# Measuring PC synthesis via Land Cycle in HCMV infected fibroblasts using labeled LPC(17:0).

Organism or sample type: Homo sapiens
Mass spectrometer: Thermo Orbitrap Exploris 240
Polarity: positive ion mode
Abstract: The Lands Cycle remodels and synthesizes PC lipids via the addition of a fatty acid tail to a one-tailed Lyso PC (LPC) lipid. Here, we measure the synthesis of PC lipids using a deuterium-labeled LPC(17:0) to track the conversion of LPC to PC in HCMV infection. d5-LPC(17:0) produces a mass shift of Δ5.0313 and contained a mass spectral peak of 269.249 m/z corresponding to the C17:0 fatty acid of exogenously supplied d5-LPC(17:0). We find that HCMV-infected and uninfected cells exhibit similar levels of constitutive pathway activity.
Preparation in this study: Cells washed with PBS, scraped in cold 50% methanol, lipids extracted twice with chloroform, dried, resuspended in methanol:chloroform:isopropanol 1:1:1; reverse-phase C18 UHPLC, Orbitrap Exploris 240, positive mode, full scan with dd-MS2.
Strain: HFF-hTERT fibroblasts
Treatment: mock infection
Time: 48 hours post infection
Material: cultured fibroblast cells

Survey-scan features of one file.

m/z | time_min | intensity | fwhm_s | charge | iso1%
1000.7663 | 8.42 | 1.4e5 | 4 | 1 | 89
806.6066 | 8.42 | 1.4e5 | 7 | 1 | 71
788.5506 | 8.42 | 1.1e5 | 7 | - | -
1022.7475 | 8.42 | 1.1e5 | 4 | - | -
221.1172 | 8.42 | 6.8e4 | 15 | - | -
872.6979 | 8.42 | 6.3e4 | 6 | - | -
828.5874 | 8.42 | 5.1e4 | 4 | - | -
775.6405 | 8.43 | 4.6e5 | 13 | - | -
586.4523 | 8.43 | 1.0e5 | 18 | - | -
888.6467 | 8.43 | 9.9e4 | 9 | - | -
784.5095 | 8.43 | 6.8e4 | 7 | - | -
704.5197 | 8.43 | 6.7e4 | 6 | - | -
812.6979 | 8.44 | 6.2e5 | 4 | - | -
629.5117 | 8.44 | 3.8e5 | 7 | 1 | 42
913.8183 | 8.44 | 9.7e4 | 3 | 1 | 62
842.7071 | 8.44 | 7.3e4 | 6 | - | -
624.5563 | 8.45 | 5.4e5 | 7 | 1 | 43
811.6667 | 8.45 | 5.2e5 | 9 | 1 | 48
708.6502 | 8.45 | 3.3e5 | 7 | 1 | 53
900.8049 | 8.45 | 5.0e4 | 3 | - | -
820.6638 | 8.46 | 5.7e5 | 5 | - | -
798.6819 | 8.46 | 5.5e5 | 4 | 1 | 36
821.6789 | 8.46 | 5.0e5 | 9 | - | -
481.4251 | 8.46 | 5.0e5 | 6 | 1 | 32
818.6547 | 8.46 | 3.0e5 | 11 | - | -
822.5985 | 8.46 | 3.0e5 | 6 | 1 | 46
861.6810 | 8.46 | 2.4e5 | 8 | 1 | 56
589.5192 | 8.46 | 2.0e5 | 6 | - | -
663.4956 | 8.46 | 1.5e5 | 4 | - | -
669.5787 | 8.46 | 9.3e4 | 6 | - | -
871.6953 | 8.46 | 7.5e4 | 13 | - | -
685.4359 | 8.46 | 6.9e4 | 30 | - | -
781.5745 | 8.46 | 6.7e4 | 14 | - | -
625.5398 | 8.46 | 5.8e4 | 4 | - | -
313.2737 | 8.47 | 3.9e5 | 5 | 1 | 20
855.6669 | 8.47 | 3.0e5 | 14 | - | -
780.6706 | 8.47 | 1.1e5 | 3 | - | -
896.6437 | 8.47 | 7.3e4 | 9 | - | -
620.5978 | 8.48 | 6.5e5 | 7 | 1 | 51
721.7187 | 8.48 | 2.4e5 | 6 | 1 | 59
659.4834 | 8.48 | 6.4e4 | 4 | - | -
814.5627 | 8.48 | 5.3e4 | 18 | - | -
628.5868 | 8.49 | 1.8e5 | 5 | - | -
629.5892 | 8.49 | 1.5e5 | 5 | - | -
607.4700 | 8.49 | 1.4e5 | 5 | - | -
922.6598 | 8.49 | 1.4e5 | 10 | 1 | 44
899.6527 | 8.49 | 1.3e5 | 9 | - | -
714.6461 | 8.49 | 1.2e5 | 6 | 1 | 51
648.5554 | 8.49 | 1.0e5 | 4 | - | -
967.6389 | 8.49 | 8.6e4 | 8 | - | -
537.5354 | 8.49 | 7.8e4 | 34 | - | -
974.6606 | 8.49 | 6.8e4 | 9 | - | -
747.7157 | 8.49 | 6.6e4 | 5 | - | -
371.3156 | 8.49 | 6.5e4 | 32 | - | -
1035.6273 | 8.49 | 6.2e4 | 9 | - | -
783.5747 | 8.49 | 5.5e4 | 8 | - | -
656.6182 | 8.50 | 3.3e5 | 4 | 1 | 40
824.6989 | 8.50 | 1.7e5 | 5 | 1 | 58
916.6786 | 8.50 | 1.0e5 | 5 | - | -
653.5120 | 8.50 | 8.5e4 | 3 | - | -
601.4866 | 8.50 | 6.5e4 | 19 | - | -
517.4465 | 8.50 | 6.0e4 | 36 | - | -
876.6462 | 8.50 | 5.7e4 | 4 | - | -
905.6690 | 8.51 | 4.3e5 | 9 | 1 | 56
846.6801 | 8.51 | 2.9e5 | 6 | - | -
573.5331 | 8.51 | 2.8e5 | 4 | 1 | 50
800.6521 | 8.51 | 2.6e5 | 11 | - | -
638.6563 | 8.51 | 2.4e5 | 5 | 1 | 52
610.6248 | 8.51 | 1.0e5 | 4 | - | -
872.6385 | 8.51 | 7.0e4 | 10 | - | -
1041.6435 | 8.51 | 6.5e4 | 6 | - | -
854.6633 | 8.52 | 4.8e5 | 14 | - | -
763.7290 | 8.52 | 4.7e5 | 5 | 1 | 55
684.5901 | 8.52 | 2.7e5 | 5 | 1 | 50
848.6523 | 8.52 | 1.2e5 | 11 | - | -
973.6572 | 8.52 | 1.2e5 | 8 | - | -
380.3523 | 8.52 | 1.2e5 | 5 | - | -
895.6409 | 8.52 | 1.1e5 | 9 | - | -
900.6545 | 8.52 | 9.5e4 | 8 | - | -
838.1826 | 8.52 | 6.9e4 | 4 | - | -
804.5888 | 8.53 | 2.4e5 | 9 | 1 | 68
648.6289 | 8.53 | 1.1e5 | 3 | - | -
749.7140 | 8.53 | 1.0e5 | 6 | - | -
610.4103 | 8.53 | 7.8e4 | 25 | - | -
906.2599 | 8.53 | 5.1e4 | 6 | - | -
782.6062 | 8.54 | 5.4e5 | 9 | 1 | 58
844.6686 | 8.54 | 2.6e5 | 12 | - | -
859.6948 | 8.54 | 1.8e5 | 11 | - | -
819.7127 | 8.54 | 9.6e4 | 8 | - | -
865.6509 | 8.54 | 8.3e4 | 11 | - | -
826.5687 | 8.54 | 7.5e4 | 9 | - | -
546.3598 | 8.54 | 5.5e4 | 12 | - | -
792.5899 | 8.55 | 1.3e5 | 8 | 1 | 52
569.3668 | 8.55 | 6.1e4 | 35 | - | -
770.6059 | 8.56 | 3.2e5 | 8 | - | -
756.6351 | 8.56 | 1.7e5 | 7 | 1 | 50
917.6707 | 8.56 | 1.2e5 | 10 | - | -
706.5384 | 8.56 | 7.5e4 | 25 | - | -
767.5597 | 8.56 | 6.6e4 | 6 | - | -
488.3371 | 8.56 | 4.8e4 | 3 | - | -
849.6817 | 8.57 | 6.4e5 | 9 | 1 | 56
617.5875 | 8.57 | 4.6e5 | 4 | 1 | 38
701.6815 | 8.57 | 4.0e5 | 4 | 1 | 43
622.5430 | 8.57 | 3.7e5 | 4 | 1 | 42
339.2894 | 8.57 | 3.6e5 | 5 | 1 | 23
682.6345 | 8.57 | 3.1e5 | 6 | 1 | 49
596.5976 | 8.57 | 2.7e5 | 4 | 1 | 39
740.6575 | 8.57 | 2.0e5 | 4 | 1 | 57
582.5502 | 8.57 | 1.8e5 | 5 | 1 | 51
633.4857 | 8.57 | 1.7e5 | 4 | 1 | 50
893.6826 | 8.57 | 1.4e5 | 17 | - | -
784.6178 | 8.57 | 1.3e5 | 9 | 1 | 33
661.5187 | 8.57 | 1.3e5 | 4 | - | -
595.5294 | 8.57 | 1.3e5 | 5 | - | -
754.6721 | 8.57 | 1.3e5 | 3 | - | -
668.6188 | 8.57 | 9.6e4 | 5 | - | -
332.3209 | 8.57 | 8.7e4 | 5 | - | -
840.7302 | 8.57 | 7.2e4 | 5 | - | -
371.1014 | 8.57 | 5.9e4 | 31 | - | -
732.5897 | 8.57 | 5.8e4 | 6 | - | -
745.5580 | 8.57 | 5.4e4 | 9 | - | -
654.6032 | 8.58 | 2.2e5 | 5 | 1 | 52
1164.8333 | 8.58 | 1.4e5 | 4 | 1 | 65
694.5918 | 8.58 | 1.0e5 | 3 | - | -
812.6520 | 8.58 | 8.7e4 | 5 | - | -
1370.3813 | 8.58 | 8.3e4 | 3 | - | -
685.4987 | 8.58 | 7.9e4 | 4 | - | -
765.6441 | 8.58 | 7.7e4 | 23 | 1 | 78
325.2737 | 8.58 | 6.7e4 | 6 | - | -
640.6242 | 8.58 | 6.1e4 | 4 | - | -
988.7661 | 8.58 | 5.8e4 | 3 | - | -
673.6123 | 8.58 | 5.1e4 | 4 | - | -
822.6806 | 8.59 | 3.7e5 | 6 | - | -
800.6981 | 8.59 | 3.5e5 | 4 | - | -
847.6927 | 8.59 | 1.9e5 | 13 | - | -
892.6802 | 8.60 | 2.9e5 | 15 | - | -
773.7309 | 8.60 | 2.9e5 | 4 | 1 | 55
733.7181 | 8.60 | 1.6e5 | 4 | 1 | 57
808.6214 | 8.60 | 1.3e5 | 8 | 1 | 35
848.6157 | 8.60 | 6.2e4 | 8 | - | -
846.6238 | 8.60 | 5.1e4 | 8 | - | -
622.6134 | 8.64 | 5.1e5 | 5 | 1 | 43
880.6789 | 8.64 | 1.8e5 | 16 | 1 | 58
548.3584 | 8.64 | 5.2e4 | 13 | - | -
758.6062 | 8.65 | 4.0e5 | 8 | 1 | 53
590.5872 | 8.65 | 2.0e5 | 4 | 1 | 50
826.7136 | 8.65 | 2.0e5 | 4 | - | -
815.6356 | 8.65 | 1.8e5 | 5 | - | -
780.5889 | 8.65 | 1.7e5 | 7 | 1 | 35
608.5979 | 8.65 | 1.3e5 | 5 | - | -
666.6398 | 8.65 | 1.2e5 | 5 | 1 | 56
644.5957 | 8.65 | 9.7e4 | 6 | 1 | 52
630.5791 | 8.65 | 9.3e4 | 3 | 1 | 60
723.7339 | 8.65 | 8.1e4 | 3 | 1 | 45
802.5701 | 8.65 | 7.8e4 | 4 | - | -
623.5009 | 8.65 | 6.5e4 | 4 | - | -
709.7183 | 8.65 | 5.6e4 | 3 | - | -
848.6966 | 8.66 | 2.3e5 | 6 | - | -
782.6505 | 8.66 | 1.6e5 | 6 | 1 | 48
710.7138 | 8.67 | 2.6e5 | 4 | 1 | 39
794.6870 | 8.67 | 2.4e5 | 4 | 1 | 44
609.5928 | 8.67 | 2.2e5 | 4 | 1 | 48
902.6647 | 8.67 | 8.5e4 | 4 | - | -
618.5457 | 8.67 | 7.3e4 | 5 | - | -
686.5726 | 8.67 | 6.4e4 | 4 | - | -
906.2592 | 8.67 | 4.9e4 | 3 | - | -
913.8180 | 8.68 | 2.0e5 | 5 | 1 | 71
853.7146 | 8.68 | 1.5e5 | 10 | 1 | 54
878.6889 | 8.68 | 8.5e4 | 3 | - | -
866.7443 | 8.68 | 7.9e4 | 6 | 1 | 68
680.6192 | 8.68 | 7.9e4 | 6 | - | -
836.6152 | 8.68 | 7.5e4 | 6 | - | -
894.6860 | 8.68 | 7.3e4 | 14 | - | -
766.6750 | 8.68 | 7.0e4 | 3 | - | -
788.6477 | 8.68 | 6.9e4 | 18 | - | -
659.5013 | 8.68 | 6.2e4 | 6 | - | -
704.5184 | 8.68 | 5.6e4 | 26 | - | -
610.5430 | 8.69 | 1.3e5 | 4 | 1 | 40
852.6461 | 8.69 | 6.8e4 | 13 | - | -
742.6732 | 8.69 | 6.2e4 | 4 | - | -
806.7105 | 8.69 | 5.7e4 | 7 | - | -
698.2553 | 8.70 | 5.1e5 | 4 | 1 | 61
520.5089 | 8.70 | 5.0e5 | 4 | 1 | 40
327.2894 | 8.70 | 3.0e5 | 4 | 1 | 25
313.2737 | 8.70 | 2.3e5 | 5 | 1 | 24
670.6336 | 8.70 | 1.9e5 | 4 | 1 | 60
642.6014 | 8.70 | 1.5e5 | 4 | 1 | 57
728.6590 | 8.70 | 1.3e5 | 5 | 1 | 60
761.7306 | 8.70 | 1.1e5 | 4 | - | -
689.6816 | 8.70 | 1.0e5 | 4 | - | -
721.7181 | 8.70 | 8.5e4 | 4 | - | -
681.4841 | 8.70 | 6.1e4 | 25 | - | -
656.5973 | 8.71 | 6.0e5 | 4 | 1 | 45
735.7342 | 8.71 | 4.8e5 | 4 | 1 | 48
603.5348 | 8.71 | 4.5e5 | 6 | 1 | 50
730.6137 | 8.71 | 4.4e5 | 4 | 1 | 46
825.6827 | 8.71 | 3.1e5 | 9 | 1 | 32
708.6505 | 8.71 | 1.2e5 | 7 | 1 | 61
649.5181 | 8.71 | 9.8e4 | 4 | - | -
762.7347 | 8.71 | 9.1e4 | 3 | 1 | 49
